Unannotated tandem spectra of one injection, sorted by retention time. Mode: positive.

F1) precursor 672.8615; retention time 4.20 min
5–30 %: m/z 199.144 213.085 215.139 217.133 244.131 246.116 376.221
> 30 %: m/z 120.081 169.134 171.113 197.128 199.107 229.153 245.116 280.166 296.196 298.176 341.179 360.190 397.244 473.273 474.278

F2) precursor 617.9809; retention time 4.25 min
5–30 %: m/z 110.071 147.076 155.090 183.148 195.111 211.144 217.132 229.155 235.118 245.125 266.123 278.148 342.182 363.174 393.965 419.716 475.992 477.987
> 30 %: m/z 120.080 244.128 341.179 540.003

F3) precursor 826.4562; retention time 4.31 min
5–30 %: m/z 169.132 197.128 199.107 229.119 230.113 244.129 247.128 296.195 331.160 342.180 345.183 395.263 397.243 455.263 584.323 626.347 707.406 726.418
> 30 %: m/z 227.102 344.179 583.322 725.416

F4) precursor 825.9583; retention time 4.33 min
5–30 %: m/z 169.135 197.129 199.108 229.117 247.130 296.197 331.160 342.180 345.185 395.265 397.246 455.262 496.310 584.326 626.350 707.408 726.420
> 30 %: m/z 227.102 230.114 344.181 583.323 725.417

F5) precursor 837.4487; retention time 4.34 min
5–30 %: m/z 119.083 195.077 211.145 212.102 227.102 229.117 341.182 397.244 440.248 455.271 741.900
> 30 %: m/z 169.134 197.128 229.153 230.114 244.128 245.116 296.195 326.205 331.163 344.181 725.420

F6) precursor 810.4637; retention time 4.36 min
≤ 5 %: m/z 169.133 195.113 197.128 211.144 215.138 228.135 244.131 296.195 362.199 391.233 537.303 620.343
5–30 %: m/z 200.140 229.152 264.143 308.196 361.195 409.244 638.348
> 30 %: m/z 263.139 360.191

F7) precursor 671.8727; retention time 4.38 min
5–30 %: m/z 116.070 120.080 170.137 183.148 198.130 199.107 215.139 227.102 229.115 229.156 230.111 244.129 245.126 297.201 344.181 367.271 395.263 474.742 607.305
> 30 %: m/z 169.134 197.129 296.197

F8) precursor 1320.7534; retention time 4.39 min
5–30 %: m/z 169.132 215.140 229.159 245.111 296.199 326.202 342.181 360.194 395.269 455.267 492.316 583.320 584.331 849.519 928.502 978.579 1025.565 1026.576
> 30 %: m/z 926.495 927.496 977.580 1320.757

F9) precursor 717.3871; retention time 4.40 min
5–30 %: m/z 120.081 197.129 229.154 246.117 292.129 296.195 310.138 342.180 358.212 382.213 410.209 427.269 455.264 472.290 480.284 584.324
> 30 %: m/z 169.134 245.114 381.211 409.207 508.275 583.322

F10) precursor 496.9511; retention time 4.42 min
> 30 %: m/z 86.097 106.052 110.073 116.072 120.079 129.102 130.065 132.080 136.074 159.090 183.151 184.107 188.104 212.164 215.140 223.159 229.153 243.134 266.126 295.117 297.189 495.243

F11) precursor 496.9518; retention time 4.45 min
> 30 %: m/z 106.049 110.072 130.064 134.070 159.093 183.114 183.150 188.105 197.130 197.162 212.164 214.157 215.139 219.134 229.153 243.133 245.123 274.123 275.151 297.191 313.130 495.232

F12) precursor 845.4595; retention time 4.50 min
5–30 %: m/z 169.133 183.149 197.129 198.124 199.110 226.119 229.155 246.115 296.196 340.159 344.182 425.247 453.245 455.269 540.279 583.326 605.295 623.836 653.360 827.430
> 30 %: m/z 245.114 843.400

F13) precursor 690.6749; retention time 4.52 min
5–30 %: m/z 181.096 195.112 229.152 245.126 266.126 323.172 363.176 367.231 380.174 395.228 397.164 485.240 673.341 682.349
> 30 %: m/z 120.080 212.139 217.081 226.120 269.108 278.149 331.161 428.213

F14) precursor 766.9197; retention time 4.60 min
5–30 %: m/z 120.080 199.108 229.117 229.153 245.127 342.182 345.185 410.212 480.279 486.270 584.328 607.341
> 30 %: m/z 169.134 227.102 310.139 344.181 381.212 409.207 455.263 508.274 509.277 583.321

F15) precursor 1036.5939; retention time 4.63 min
5–30 %: m/z 101.071 199.109 227.102 229.115 244.128 247.131 326.173 342.184 345.184 428.215 455.262 472.239 473.293 555.325 583.321 584.326 751.435 926.496 927.499 928.507 1025.585
> 30 %: m/z 344.180

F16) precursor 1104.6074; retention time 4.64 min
5–30 %: m/z 102.056 227.102 229.155 308.192 325.176 620.352 638.350 818.963 819.448 926.502 927.494 948.476 1032.595 1102.606 1104.594
> 30 %: m/z 200.137 228.134 344.180 345.180 990.545 991.046 991.550

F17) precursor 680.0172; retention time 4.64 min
> 30 %: m/z 110.072 120.080 205.117 212.140 217.132 226.119 229.156 235.118 266.124 271.140 278.152 296.157 323.170 363.176 367.231 395.226 419.719 468.241 527.279 528.284 607.829 617.338

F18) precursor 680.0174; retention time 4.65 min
> 30 %: m/z 110.072 120.080 155.093 159.113 183.149 205.118 213.141 226.118 229.151 235.121 266.126 278.149 296.164 315.153 323.168 395.224 419.718 420.219 430.227 500.234 527.279 616.825

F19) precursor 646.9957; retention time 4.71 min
5–30 %: m/z 101.069 104.051 110.071 195.115 295.177 296.157 315.152 419.716 500.233 602.832 608.324 628.295
> 30 %: m/z 120.080 226.119 235.119 266.125 278.148 323.168 331.160 363.175 428.213 558.794

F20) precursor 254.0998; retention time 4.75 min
≤ 5 %: m/z 119.060 210.156 239.151
5–30 %: m/z 87.046 91.038 110.074 125.080 128.072 130.089 140.051 154.064 172.098 180.073 182.061 182.078 185.091 210.076 228.086 237.065
> 30 %: m/z 181.077 209.069 227.082

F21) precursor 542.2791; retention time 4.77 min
5–30 %: m/z 120.055 240.169 245.124 358.195 365.161 365.229 477.257 512.253
> 30 %: m/z 116.072 120.082 129.104 136.076 155.084 187.107 211.142 213.087 217.136 229.154 233.139 261.132 337.222 386.185

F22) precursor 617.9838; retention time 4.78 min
5–30 %: m/z 110.070 155.094 183.149 245.131 296.160 393.971 395.223 415.972 455.987 475.993 500.242 558.292
> 30 %: m/z 120.081 147.078 235.119 244.129 266.125 278.150 341.182 363.178 477.988 540.007

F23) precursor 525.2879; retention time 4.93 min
5–30 %: m/z 83.063 102.057 110.071 116.071 183.149 186.091 197.129 213.042 215.151 245.081 246.081 259.035 269.103 270.794 275.195 280.916 289.192 360.710 415.731 421.726 523.785
> 30 %: m/z 525.285

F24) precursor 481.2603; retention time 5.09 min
5–30 %: m/z 84.081 86.100 95.060 104.055 109.103 110.074 120.082 168.116 187.085 187.115 198.076 198.096 240.090 275.129 285.167 310.145 331.220 358.169 365.725 386.674 418.223
> 30 %: m/z 481.260

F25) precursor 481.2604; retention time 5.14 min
5–30 %: m/z 84.077 86.094 99.091 100.017 116.070 129.101 156.980 172.097 185.013 193.117 233.192 235.127 246.124 249.097 250.170 253.096 256.157 266.124 278.188 371.450 416.968
> 30 %: m/z 481.263

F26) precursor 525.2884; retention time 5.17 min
5–30 %: m/z 84.052 86.100 98.061 101.075 110.072 129.101 157.024 172.096 181.098 184.160 214.160 217.135 243.102 249.080 277.039 298.216 306.223 370.305 447.100 466.098 477.707
> 30 %: m/z 525.287

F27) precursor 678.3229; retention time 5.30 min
≤ 5 %: m/z 405.715
5–30 %: m/z 101.075 116.070 120.080 184.153 212.148 226.120 229.154 240.041 258.050 326.133 326.206 327.208 354.130 363.178 382.205 450.174 563.259
> 30 %: m/z 183.149 211.145 325.129 353.122

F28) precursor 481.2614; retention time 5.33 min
5–30 %: m/z 98.096 110.070 129.100 137.082 153.022 156.835 160.118 172.097 183.152 188.072 201.056 265.930 280.054 283.128 293.134 314.195 319.108 360.023 389.992 434.414 440.250
> 30 %: m/z 481.261

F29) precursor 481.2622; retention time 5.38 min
5–30 %: m/z 84.044 101.056 146.061 156.080 158.095 161.094 168.072 172.098 173.127 188.072 202.086 233.146 260.136 268.037 323.147 327.083 341.181 378.192 391.716 404.214 475.058
> 30 %: m/z 481.262

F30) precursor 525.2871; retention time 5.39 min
5–30 %: m/z 85.064 86.105 115.116 123.118 157.012 202.131 227.100 244.127 249.095 271.086 276.169 276.212 287.161 308.139 321.149 325.141 331.219 420.180 427.165 431.865 510.261
> 30 %: m/z 525.287

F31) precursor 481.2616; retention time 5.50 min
5–30 %: m/z 84.083 86.098 107.047 110.077 120.080 213.039 215.136 216.012 229.159 235.077 244.160 255.104 269.054 273.852 285.768 295.132 296.157 344.072 346.099 388.177 393.044
> 30 %: m/z 481.259

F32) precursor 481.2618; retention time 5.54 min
5–30 %: m/z 62.965 87.044 101.074 115.088 129.104 133.067 157.019 162.053 167.120 173.135 186.107 192.102 197.163 219.055 291.102 329.128 343.188 375.237 432.233 440.217 459.129
> 30 %: m/z 481.260

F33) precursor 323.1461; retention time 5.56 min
5–30 %: m/z 103.054 110.070 129.070 144.055 163.109 165.135 165.999 175.109 180.088 180.999 186.007 192.107 195.970 238.878 247.004 255.060 260.014 290.022 299.089 308.035 317.108
> 30 %: m/z 323.145

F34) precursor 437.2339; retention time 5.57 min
5–30 %: m/z 110.071 137.098 138.038 146.073 172.097 183.150 193.075 211.146 238.061 263.079 275.186 292.103 293.062 296.177 297.805 302.087 304.178 305.180 364.194 397.082 421.359
> 30 %: m/z 437.235

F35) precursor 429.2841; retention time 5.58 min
5–30 %: m/z 75.009 115.088 121.084 129.100 130.068 138.059 141.006 155.081 177.997 212.095 221.992 235.144 237.081 245.137 272.104 283.009 311.060 319.143 358.264 362.093 387.235
> 30 %: m/z 429.282

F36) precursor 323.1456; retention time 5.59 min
5–30 %: m/z 116.073 129.075 152.806 158.105 165.066 175.935 178.026 180.082 195.920 196.115 223.172 224.898 251.121 268.142 282.141 290.021 303.249 306.835 321.197
> 30 %: m/z 260.009 308.028 323.146

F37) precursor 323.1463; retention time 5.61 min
5–30 %: m/z 83.049 114.064 136.937 144.912 149.133 155.033 155.157 167.017 168.072 179.065 187.003 210.105 232.145 245.992 251.123 252.132 258.114 260.006 290.022 301.110 308.038
> 30 %: m/z 323.145

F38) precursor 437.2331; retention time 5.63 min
5–30 %: m/z 97.079 129.104 136.930 155.080 168.114 172.067 183.149 211.143 243.130 250.101 274.151 276.823 282.809 295.126 314.198 319.076 321.206 339.105 339.229 354.144 363.308
> 30 %: m/z 437.235

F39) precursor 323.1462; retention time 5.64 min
5–30 %: m/z 50.907 110.085 111.072 114.971 115.092 121.012 151.042 152.981 170.057 177.160 224.937 227.108 227.987 251.125 252.125 260.008 262.012 270.154 290.020 300.166
> 30 %: m/z 278.024 323.147

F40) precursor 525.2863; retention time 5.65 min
5–30 %: m/z 86.097 103.056 120.080 130.087 143.071 162.061 163.906 169.129 172.097 190.115 200.963 275.156 291.682 295.213 312.172 357.185 401.172 468.225 501.143 521.535
> 30 %: m/z 246.028 525.288

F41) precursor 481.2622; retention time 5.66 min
5–30 %: m/z 102.069 110.072 116.067 129.100 130.095 136.080 159.092 166.097 171.002 172.101 188.095 191.909 263.127 265.142 273.182 274.237 325.248 395.254 405.196 420.409 421.153
> 30 %: m/z 481.260

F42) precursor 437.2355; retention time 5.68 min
5–30 %: m/z 81.068 98.998 107.088 115.087 122.070 130.086 131.106 147.077 156.074 159.084 172.098 183.148 186.126 188.919 234.106 266.124 284.899 311.004 313.952 391.245 415.151
> 30 %: m/z 437.236

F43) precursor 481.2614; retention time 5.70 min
5–30 %: m/z 57.085 110.073 129.105 133.944 147.079 150.061 172.094 175.081 192.984 193.100 199.116 249.080 265.137 287.084 339.167 345.918 412.274 439.192 450.240 455.232 478.710
> 30 %: m/z 481.262

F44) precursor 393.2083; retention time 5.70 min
5–30 %: m/z 84.046 96.970 101.058 121.066 128.962 145.023 157.109 172.062 216.088 218.117 227.103 239.150 246.115 258.119 266.114 276.976 295.203 304.036 305.104 332.193 345.198
> 30 %: m/z 393.209

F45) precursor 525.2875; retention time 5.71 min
5–30 %: m/z 110.072 129.102 130.105 141.112 155.122 185.084 197.121 220.927 226.117 244.161 295.196 298.206 312.843 319.186 327.223 360.061 403.106 459.769 483.042 489.789 496.189
> 30 %: m/z 525.288

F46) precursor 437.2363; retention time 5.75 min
5–30 %: m/z 84.085 111.043 119.089 142.065 147.114 163.095 172.096 180.045 197.043 198.132 211.143 213.126 232.121 233.991 247.130 268.057 319.158 331.225 336.985 399.208 417.220
> 30 %: m/z 437.236

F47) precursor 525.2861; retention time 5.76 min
5–30 %: m/z 101.071 128.962 129.101 135.166 141.102 147.081 172.102 175.131 189.039 195.120 209.097 213.995 227.166 231.094 254.074 294.098 350.190 368.223 377.176 423.173 444.205
> 30 %: m/z 525.287

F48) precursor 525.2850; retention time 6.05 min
5–30 %: m/z 129.100 138.100 172.093 184.144 196.204 212.090 224.904 225.978 233.137 258.027 267.133 280.170 281.156 307.229 317.168 347.217 348.021 379.658 388.427 421.240 511.470
> 30 %: m/z 525.287

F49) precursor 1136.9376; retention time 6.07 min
5–30 %: m/z 129.103 159.091 199.178 242.185 247.074 248.077 249.108 249.155 272.107 290.117 319.118 343.231 403.197 432.199 545.281 546.283 699.828
> 30 %: m/z 215.139 300.101 318.111 431.197 544.282

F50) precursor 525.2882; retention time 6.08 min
5–30 %: m/z 83.062 84.965 101.074 129.070 129.100 184.063 185.167 201.126 216.933 266.124 267.132 287.097 314.184 342.282 360.160 381.019 393.194 398.692 405.116 423.181 443.241
> 30 %: m/z 525.286

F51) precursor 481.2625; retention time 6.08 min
5–30 %: m/z 87.045 129.100 141.065 155.038 164.923 172.098 172.129 177.076 193.106 211.140 220.030 235.114 254.099 262.865 265.127 287.033 294.060 299.158 357.143 401.674 418.451
> 30 %: m/z 481.262

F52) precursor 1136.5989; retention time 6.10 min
5–30 %: m/z 129.101 229.063 272.105 319.112 326.242 392.179 403.203 432.199 456.321 505.277 545.281 707.339 708.350 709.328 1098.538
> 30 %: m/z 215.140 247.074 300.101 318.111 343.235 431.195 544.280

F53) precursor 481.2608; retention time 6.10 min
5–30 %: m/z 97.988 116.957 132.970 145.104 152.107 172.095 178.082 197.012 215.159 237.115 247.090 252.132 254.098 263.985 270.075 315.209 338.099 359.246 369.285 386.182 439.262
> 30 %: m/z 481.263

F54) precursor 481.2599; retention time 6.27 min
5–30 %: m/z 48.988 99.999 110.071 130.089 136.937 151.030 172.097 186.112 188.927 251.111 254.094 267.124 273.286 289.051 299.223 328.825 330.670 339.219 349.220 378.111 423.066
> 30 %: m/z 481.261

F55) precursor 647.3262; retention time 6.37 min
5–30 %: m/z 105.067 132.991 133.092 261.063 326.062 333.720 347.103 389.023 399.073 441.279 453.215 485.280 491.171 586.321 605.355 622.734 643.999
> 30 %: m/z 203.051 365.104 603.336 604.337 647.321

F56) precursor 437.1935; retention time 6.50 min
5–30 %: m/z 84.960 114.105 116.073 129.100 142.957 212.088 218.132 252.139 255.140 273.050 273.076 274.144 303.119 303.197 379.035 381.202 387.456 422.332
> 30 %: m/z 158.094 175.120 380.321 437.191

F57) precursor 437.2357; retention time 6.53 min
5–30 %: m/z 84.043 86.061 112.090 123.060 130.086 158.093 159.078 172.101 175.119 177.052 181.057 193.070 212.090 266.283 293.120 301.193 325.141 338.677 376.096 381.319 435.222
> 30 %: m/z 437.232

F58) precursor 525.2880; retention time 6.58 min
≤ 5 %: m/z 147.115
5–30 %: m/z 105.074 135.011 140.096 169.097 187.039 188.201 245.131 254.102 275.747 296.126 311.204 322.155 331.115 347.114 375.727 411.858 416.165 453.093 501.228 505.585
> 30 %: m/z 525.286

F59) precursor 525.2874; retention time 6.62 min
5–30 %: m/z 86.094 101.074 102.053 142.086 171.075 205.112 208.026 208.132 235.169 237.942 255.118 289.182 296.171 308.673 352.254 396.187 417.151 425.728 441.160 468.199 523.286
> 30 %: m/z 525.289

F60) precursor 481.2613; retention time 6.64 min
5–30 %: m/z 98.984 109.068 115.863 117.065 155.072 162.061 172.095 184.006 189.017 208.000 229.082 240.990 283.826 289.183 293.062 320.145 335.185 341.000 412.248 419.651 433.258
> 30 %: m/z 481.261

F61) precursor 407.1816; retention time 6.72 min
5–30 %: m/z 95.092 120.108 121.958 130.089 136.117 141.994 146.103 163.110 171.000 187.033 235.080 236.958 237.182 273.105 276.093 290.265 296.150 321.153 327.181 339.200 365.201
> 30 %: m/z 407.181

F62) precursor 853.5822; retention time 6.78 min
5–30 %: m/z 129.113 140.074 176.930 200.066 228.240 230.118 231.038 253.134 275.060 285.130 300.258 341.242 376.242 395.159 453.168 506.049 521.040 662.671 727.760 789.796 830.278
> 30 %: m/z 853.586

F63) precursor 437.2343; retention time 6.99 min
5–30 %: m/z 93.048 110.069 120.095 133.090 140.068 141.071 156.077 158.080 172.096 173.083 174.078 186.984 226.095 253.017 269.018 346.214 349.224 371.209 381.280 398.224 417.130
> 30 %: m/z 437.235

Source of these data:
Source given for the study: environmental samples
MS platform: maXis
Preparation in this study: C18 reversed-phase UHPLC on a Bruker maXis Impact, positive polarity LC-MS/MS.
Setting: cave
Material: bacterial isolate
Dataset: Cave Bacteria Metabolic Profiling
Keywords: Cave Bacteria
Accession: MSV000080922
